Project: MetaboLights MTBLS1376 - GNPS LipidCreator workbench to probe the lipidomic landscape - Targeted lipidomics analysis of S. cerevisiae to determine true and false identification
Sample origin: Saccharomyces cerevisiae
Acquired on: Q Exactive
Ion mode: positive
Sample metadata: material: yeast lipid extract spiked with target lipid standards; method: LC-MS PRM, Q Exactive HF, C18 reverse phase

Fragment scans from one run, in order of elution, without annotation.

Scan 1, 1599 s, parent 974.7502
W, below 5%: 685.7880; 690.7700; 739.3553. M, 5-20%: 566.8884; 713.3129; 724.7624. S, 20-50%: 226.9518; 362.9267; 498.9010. VS, above 50% of base peak: 430.9138.

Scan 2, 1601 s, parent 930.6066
M, 5-20%: 77.9437; 226.9517; 612.7595; 702.7067; 748.7294; 770.6897; 892.0496. S, 20-50%: 680.7413. VS, above 50% of base peak: 211.9463; 211.9590.

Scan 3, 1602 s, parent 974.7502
W, below 5%: 230.2212; 294.9393; 559.0437. M, 5-20%: 211.9454; 566.8869. S, 20-50%: 226.9512; 362.9265; 498.9012. VS, above 50% of base peak: 211.9576; 430.9132.

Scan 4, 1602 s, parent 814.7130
VS, above 50% of base peak: 113.1252; 226.9513; 256.1834; 296.0198; 311.1637; 340.2804; 403.4005; 533.2593; 637.9648; 670.2824.

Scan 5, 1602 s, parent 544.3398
W, below 5%: 65.0938; 107.9222; 118.0182; 143.9110; 235.7784; 319.2682; 343.0375. S, 20-50%: 211.7854. VS, above 50% of base peak: 211.7725.

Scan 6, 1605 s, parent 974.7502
W, below 5%: 455.8396; 642.6946; 854.2624. M, 5-20%: 566.8881; 690.7694; 712.7145. S, 20-50%: 226.9515; 362.9268; 498.9017. VS, above 50% of base peak: 430.9138.

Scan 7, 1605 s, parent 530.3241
W, below 5%: 73.0288; 89.0601; 133.0861; 165.0906; 209.1170. M, 5-20%: 177.1119; 485.3469; 495.4412. S, 20-50%: 359.2061. VS, above 50% of base peak: 211.9562.

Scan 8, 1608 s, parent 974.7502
W, below 5%: 294.9387; 690.7690; 713.1180. M, 5-20%: 566.8895; 713.1790; 724.7690. S, 20-50%: 226.9515; 362.9261; 498.9013. VS, above 50% of base peak: 430.9135.

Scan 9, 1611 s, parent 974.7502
W, below 5%: 136.9727; 158.9639; 690.7753. M, 5-20%: 566.8871; 656.7748; 712.6180. S, 20-50%: 226.9514; 362.9263; 498.8996. VS, above 50% of base peak: 430.9135.

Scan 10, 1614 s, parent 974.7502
W, below 5%: 158.9645; 690.7714; 724.7663. M, 5-20%: 226.9514; 294.9391; 566.8880; 712.5862. S, 20-50%: 362.9262; 498.9001. VS, above 50% of base peak: 430.9135.

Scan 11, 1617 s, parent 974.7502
W, below 5%: 294.9382; 690.7758. M, 5-20%: 158.9638; 566.8862; 712.3621; 724.7618. S, 20-50%: 226.9512; 498.9012. VS, above 50% of base peak: 362.9263; 430.9131.

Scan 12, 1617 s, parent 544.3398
W, below 5%: 65.0717; 123.9267. S, 20-50%: 211.7676. VS, above 50% of base peak: 211.7802.

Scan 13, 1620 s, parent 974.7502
W, below 5%: 294.9389; 634.8764; 724.7632. M, 5-20%: 566.8887; 712.7348. S, 20-50%: 226.9515; 498.9007. VS, above 50% of base peak: 362.9261; 430.9135.

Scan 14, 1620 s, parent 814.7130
S, 20-50%: 90.9771; 158.9640; 184.0731; 217.7533; 246.7227; 352.9698; 414.0656; 477.3864; 546.9741. VS, above 50% of base peak: 226.9512.

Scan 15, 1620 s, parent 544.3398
M, 5-20%: 51.0793; 61.8983; 135.1361; 237.8369; 325.3952; 424.5206; 446.3261; 497.3117. VS, above 50% of base peak: 211.9494; 211.9622.

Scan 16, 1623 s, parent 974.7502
M, 5-20%: 158.9642; 294.9393; 566.8886; 713.2951. S, 20-50%: 226.9513; 498.9008. VS, above 50% of base peak: 362.9261; 430.9136.

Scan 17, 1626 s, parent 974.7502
W, below 5%: 158.9641; 294.9388; 634.8756. M, 5-20%: 211.9611; 566.8884. S, 20-50%: 211.9485; 226.9513; 362.9261; 498.9012. VS, above 50% of base peak: 430.9136.

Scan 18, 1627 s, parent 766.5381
W, below 5%: 410.8320; 516.8174; 628.7256; 691.5139. M, 5-20%: 211.8970; 211.9677; 226.9517; 402.0567. S, 20-50%: 211.9288. VS, above 50% of base peak: 211.9558.

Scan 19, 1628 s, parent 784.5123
M, 5-20%: 90.9769; 112.0784; 115.1346; 241.0161; 362.9248; 583.2675; 777.3087. S, 20-50%: 158.9641; 712.9634. VS, above 50% of base peak: 226.9516.

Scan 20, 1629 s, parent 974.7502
W, below 5%: 90.9770; 702.8636. M, 5-20%: 158.9640; 294.9391; 566.8882; 634.8752. S, 20-50%: 226.9514; 498.9010. VS, above 50% of base peak: 362.9260; 430.9135.

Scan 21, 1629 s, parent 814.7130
S, 20-50%: 67.0775; 90.9773; 92.9218; 248.1983; 301.0362; 581.4274; 612.1245; 761.3748. VS, above 50% of base peak: 184.0739; 226.9518.

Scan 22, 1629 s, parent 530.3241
M, 5-20%: 133.0860; 213.0246; 291.2321; 485.3481; 495.4390. S, 20-50%: 211.9161; 211.9360; 359.2061. VS, above 50% of base peak: 211.9539; 211.9655.

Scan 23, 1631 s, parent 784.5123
W, below 5%: 108.8480. M, 5-20%: 92.9845; 207.9982; 251.9349; 362.9254; 594.8355. S, 20-50%: 90.9771; 158.9642; 712.4405. VS, above 50% of base peak: 226.9515.

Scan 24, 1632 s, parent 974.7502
W, below 5%: 90.9771; 702.8630. M, 5-20%: 158.9640; 294.9391; 566.8885; 634.8762. S, 20-50%: 226.9514; 362.9261; 498.9010. VS, above 50% of base peak: 430.9137.

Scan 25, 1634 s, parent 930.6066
M, 5-20%: 712.7703; 724.6860; 735.6744; 769.6646; 792.6711; 810.6810; 838.6735. S, 20-50%: 702.7026; 742.6926. VS, above 50% of base peak: 770.6909.

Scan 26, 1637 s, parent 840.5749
M, 5-20%: 528.7781; 626.7540; 712.4049. S, 20-50%: 644.7650. VS, above 50% of base peak: 546.7881.

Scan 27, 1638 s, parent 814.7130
VS, above 50% of base peak: 64.0730; 65.0084; 65.0954; 213.1727; 785.2234.

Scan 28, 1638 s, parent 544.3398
W, below 5%: 52.9434; 157.0119; 162.1397; 489.3618. S, 20-50%: 211.7850. VS, above 50% of base peak: 211.7720.

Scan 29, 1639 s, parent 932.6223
M, 5-20%: 120.9667; 211.8954; 330.2078; 483.2138; 753.5098; 824.8848. S, 20-50%: 211.9209; 211.9263. VS, above 50% of base peak: 211.9487; 211.9609.

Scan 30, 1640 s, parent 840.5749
M, 5-20%: 64.0481; 102.8908; 214.2424; 266.0546; 712.2023; 712.2627. S, 20-50%: 528.7743; 644.7631. VS, above 50% of base peak: 546.7886.

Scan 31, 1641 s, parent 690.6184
W, below 5%: 68.0330; 130.9446; 176.0465; 486.5775. M, 5-20%: 211.8957; 211.9246; 628.9449; 672.7018. S, 20-50%: 211.9641. VS, above 50% of base peak: 211.9527.

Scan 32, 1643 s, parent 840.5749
M, 5-20%: 313.7791; 406.6798; 528.7778; 626.7531; 640.8763; 644.7626; 762.3886. VS, above 50% of base peak: 211.9465; 211.9592; 546.7871.

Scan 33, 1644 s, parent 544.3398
M, 5-20%: 57.9847; 59.0716; 68.9458; 156.1830; 162.1219; 336.2776. VS, above 50% of base peak: 211.9482; 211.9612.

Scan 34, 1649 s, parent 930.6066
M, 5-20%: 213.1962; 261.9363; 263.2288; 494.9280; 532.0054; 824.6332. VS, above 50% of base peak: 211.9467; 211.9596.

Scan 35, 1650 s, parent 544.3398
W, below 5%: 110.0819; 117.0243; 119.9132; 215.0823; 292.2797. M, 5-20%: 53.0670; 67.9284. S, 20-50%: 211.7674. VS, above 50% of base peak: 211.7800.

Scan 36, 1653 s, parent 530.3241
W, below 5%: 62.9222; 63.0133; 83.9987; 89.1035; 249.7406; 349.2249; 407.2834. M, 5-20%: 495.4399. S, 20-50%: 211.9469. VS, above 50% of base peak: 211.9595.

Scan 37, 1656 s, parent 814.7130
VS, above 50% of base peak: 67.9979; 111.1096; 151.1692; 165.9896; 203.1835; 498.4213; 515.0330; 628.0061; 650.5273; 694.5639.

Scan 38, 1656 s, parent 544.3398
W, below 5%: 65.0722; 72.9651; 141.9799; 379.4206; 493.4662. M, 5-20%: 211.7842. VS, above 50% of base peak: 211.7715.

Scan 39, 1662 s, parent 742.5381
W, below 5%: 77.8785; 81.0496; 230.0035; 243.8587; 490.6999; 516.9818; 534.1843. M, 5-20%: 528.7759; 546.7881. VS, above 50% of base peak: 211.9546.

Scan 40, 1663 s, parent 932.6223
W, below 5%: 179.0631; 228.9768; 234.8207; 234.8370; 238.7980; 474.0112; 611.9326. M, 5-20%: 540.7744. S, 20-50%: 211.9447. VS, above 50% of base peak: 211.9574.

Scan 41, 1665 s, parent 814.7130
VS, above 50% of base peak: 205.8699; 287.0130; 296.7759; 376.4475; 378.0659; 406.8761; 424.8266; 451.8687.

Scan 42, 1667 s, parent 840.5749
W, below 5%: 62.9984; 228.7739; 432.9043; 528.7759; 644.7662; 668.1124; 688.6055; 804.7237. S, 20-50%: 546.7873. VS, above 50% of base peak: 211.9496.

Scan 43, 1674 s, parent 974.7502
W, below 5%: 69.9487; 166.1957; 194.9124; 330.9552; 845.7054. M, 5-20%: 211.9413. VS, above 50% of base peak: 211.9538.

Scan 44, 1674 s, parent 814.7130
VS, above 50% of base peak: 65.0985; 215.1940; 220.0295; 237.1116; 330.8859; 331.3252; 334.9554; 425.1039; 721.6397.

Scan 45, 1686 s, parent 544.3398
W, below 5%: 50.9895; 97.9066; 141.8338; 218.8321; 244.2930; 476.0276. M, 5-20%: 211.7644. VS, above 50% of base peak: 211.7768.

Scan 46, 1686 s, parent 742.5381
M, 5-20%: 56.0012; 63.0037; 125.9904; 169.8574; 233.9003; 528.7771; 546.7878; 688.1232. VS, above 50% of base peak: 211.9493; 211.9621.

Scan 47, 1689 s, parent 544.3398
M, 5-20%: 53.0667; 76.9622; 89.9147; 101.8995; 118.9578; 279.7156; 305.1299; 310.2644. VS, above 50% of base peak: 211.7682; 211.7812.

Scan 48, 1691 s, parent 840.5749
M, 5-20%: 176.2069; 346.1747; 349.2421; 359.4308; 514.8016; 606.7797; 739.9385. S, 20-50%: 546.7886. VS, above 50% of base peak: 211.9453; 211.9582.

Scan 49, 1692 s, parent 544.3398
M, 5-20%: 94.9761; 153.0374; 326.2501; 377.4598; 390.9760; 403.4887; 533.0944; 541.0655. VS, above 50% of base peak: 211.9468; 211.9598.

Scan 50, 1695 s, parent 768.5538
W, below 5%: 55.9927; 65.0215; 77.9054; 141.8621; 177.9659; 343.7577; 388.0266. M, 5-20%: 376.8497; 474.8251. VS, above 50% of base peak: 211.9542.

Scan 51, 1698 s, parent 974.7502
M, 5-20%: 110.1128; 233.7464; 355.8139; 509.8408; 580.5745; 612.5404; 964.9033. VS, above 50% of base peak: 211.9453; 211.9584.

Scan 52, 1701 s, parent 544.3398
M, 5-20%: 155.8040; 160.8284; 183.2145; 189.8504; 392.1916; 430.0410; 482.4780; 512.6001. VS, above 50% of base peak: 211.7663; 211.7791.

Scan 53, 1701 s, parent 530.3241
W, below 5%: 123.9893; 169.9865; 217.8401; 265.7551; 345.9763; 365.7427; 431.9438; 495.4373. M, 5-20%: 211.9632. VS, above 50% of base peak: 211.9505.

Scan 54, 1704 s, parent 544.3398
W, below 5%: 52.9424; 75.0491; 381.9148; 400.0252; 456.0189; 473.8710; 483.0473. S, 20-50%: 211.7818. VS, above 50% of base peak: 211.7688.

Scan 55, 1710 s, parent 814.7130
VS, above 50% of base peak: 73.8774; 146.1499; 157.9635; 192.1468; 347.3705; 390.6972; 396.0899; 474.7884; 479.6961; 805.9314.

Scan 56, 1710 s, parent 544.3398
W, below 5%: 89.9979; 131.1081; 169.8762; 291.2836; 297.7713; 365.3679; 396.4290; 504.1404. M, 5-20%: 211.7633. VS, above 50% of base peak: 211.7751.

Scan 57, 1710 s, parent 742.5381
W, below 5%: 155.1703; 164.9703; 426.8330; 654.7253. M, 5-20%: 528.7767; 546.7870; 660.2381; 663.3536. S, 20-50%: 211.9448. VS, above 50% of base peak: 211.9574.

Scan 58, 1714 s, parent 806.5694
M, 5-20%: 63.0875; 131.8732; 217.7934; 256.8959; 271.2078; 414.8016; 771.6144. S, 20-50%: 218.9431. VS, above 50% of base peak: 211.9453; 211.9584.

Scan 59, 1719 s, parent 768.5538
M, 5-20%: 90.0217; 239.9476; 657.0421; 714.9575. S, 20-50%: 376.8487; 474.8235. VS, above 50% of base peak: 211.9469; 211.9596.

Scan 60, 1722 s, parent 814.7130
VS, above 50% of base peak: 134.1686; 195.8721; 302.0158; 311.7841; 358.4269; 364.3638; 443.9570; 455.7198; 510.7315; 642.2793.

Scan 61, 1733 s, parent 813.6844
M, 5-20%: 56.9442; 91.9718; 223.2243; 379.1272; 552.7991; 795.9971. VS, above 50% of base peak: 211.9423; 211.9552.

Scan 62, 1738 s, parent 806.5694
W, below 5%: 322.7986; 325.1633; 414.8031; 504.7422; 569.1636; 590.1886. M, 5-20%: 218.9433; 512.7813. S, 20-50%: 211.9425. VS, above 50% of base peak: 211.9553.

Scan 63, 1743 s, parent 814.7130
VS, above 50% of base peak: 103.1327; 120.9790; 127.9002; 162.0588; 316.2885; 456.9958; 547.9561; 687.5226; 755.6906.

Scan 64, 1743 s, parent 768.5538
W, below 5%: 77.0124; 211.8921; 394.8579; 620.5425; 621.2727. M, 5-20%: 211.9440; 378.8522. S, 20-50%: 376.8484; 474.8238. VS, above 50% of base peak: 211.9561.

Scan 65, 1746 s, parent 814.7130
W, below 5%: 67.7305; 67.7943; 73.6514; 74.1697; 560.3707. M, 5-20%: 67.7810; 70.4897; 303.4944. S, 20-50%: 211.6962. VS, above 50% of base peak: 211.7088.

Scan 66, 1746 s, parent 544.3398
W, below 5%: 59.8933. M, 5-20%: 65.0891; 81.9064; 112.1245; 134.0790; 206.9877; 395.1070; 446.7043. VS, above 50% of base peak: 211.7683; 211.7812.

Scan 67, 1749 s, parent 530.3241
M, 5-20%: 232.2077; 243.0119; 259.9470; 334.1415; 376.7291; 475.2544. VS, above 50% of base peak: 211.9480; 211.9609.

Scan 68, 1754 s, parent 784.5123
W, below 5%: 264.9524; 296.7863; 308.2586; 490.7943. M, 5-20%: 384.8493; 392.8210. S, 20-50%: 211.9419. VS, above 50% of base peak: 211.9544.

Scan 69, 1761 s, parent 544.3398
W, below 5%: 100.0014. M, 5-20%: 52.9431; 172.9290; 247.8721. VS, above 50% of base peak: 211.7654; 211.7782.

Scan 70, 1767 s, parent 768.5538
W, below 5%: 63.0666; 175.1820; 298.7838; 313.2990; 502.2374. M, 5-20%: 211.9614; 394.8593. S, 20-50%: 474.8260. VS, above 50% of base peak: 211.9488; 376.8481.

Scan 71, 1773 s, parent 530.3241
W, below 5%: 63.0633; 270.2244; 474.4928. M, 5-20%: 173.1409; 198.8836; 286.1771; 359.2082; 495.4438. S, 20-50%: 211.9468. VS, above 50% of base peak: 211.9596.

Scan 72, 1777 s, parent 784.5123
W, below 5%: 164.0986; 186.8543; 446.9390; 588.0167. S, 20-50%: 211.9609; 392.8204. VS, above 50% of base peak: 211.9480.

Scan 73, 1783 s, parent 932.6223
W, below 5%: 132.8412; 144.1850; 192.0030. M, 5-20%: 211.9594; 540.7736; 638.7478. VS, above 50% of base peak: 211.9464.

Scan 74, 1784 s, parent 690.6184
W, below 5%: 91.0348; 109.1167; 486.0978; 488.1006; 678.3430. M, 5-20%: 494.7949; 579.9283. S, 20-50%: 211.9421. VS, above 50% of base peak: 211.9549.

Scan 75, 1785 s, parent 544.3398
W, below 5%: 78.9739; 116.0340; 454.8087; 482.3875. S, 20-50%: 211.7643. VS, above 50% of base peak: 211.7767.

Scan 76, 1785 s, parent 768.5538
M, 5-20%: 57.9626; 158.1614; 193.2162; 230.8764; 247.1640; 745.1822. S, 20-50%: 394.8601; 712.9113. VS, above 50% of base peak: 376.8486; 474.8251.

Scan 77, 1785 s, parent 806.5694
W, below 5%: 58.9906; 103.0762; 415.8754. M, 5-20%: 218.9428; 251.2090; 512.7810; 548.8829. S, 20-50%: 211.9429; 414.8037. VS, above 50% of base peak: 211.9556.

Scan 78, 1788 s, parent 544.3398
W, below 5%: 63.0491; 139.1801; 291.0598; 313.2184. M, 5-20%: 131.1346. S, 20-50%: 211.9590. VS, above 50% of base peak: 211.9460.

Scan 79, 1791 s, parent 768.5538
M, 5-20%: 63.0502; 319.1393; 322.8167; 378.1770; 394.8595; 646.5643. VS, above 50% of base peak: 211.9453; 211.9584; 376.8485; 474.8258.

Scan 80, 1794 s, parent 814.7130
VS, above 50% of base peak: 95.0646; 268.8666; 313.1467; 518.9725.

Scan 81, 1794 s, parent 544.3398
W, below 5%: 213.9923. M, 5-20%: 66.0158; 147.9268; 162.8703; 246.1380; 288.0715; 458.4755; 536.5011. VS, above 50% of base peak: 211.7668; 211.7798.

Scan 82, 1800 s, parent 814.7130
VS, above 50% of base peak: 60.9751; 93.0891; 181.9613; 228.8508; 229.8797; 402.2903; 432.4693; 602.2144; 646.6353.
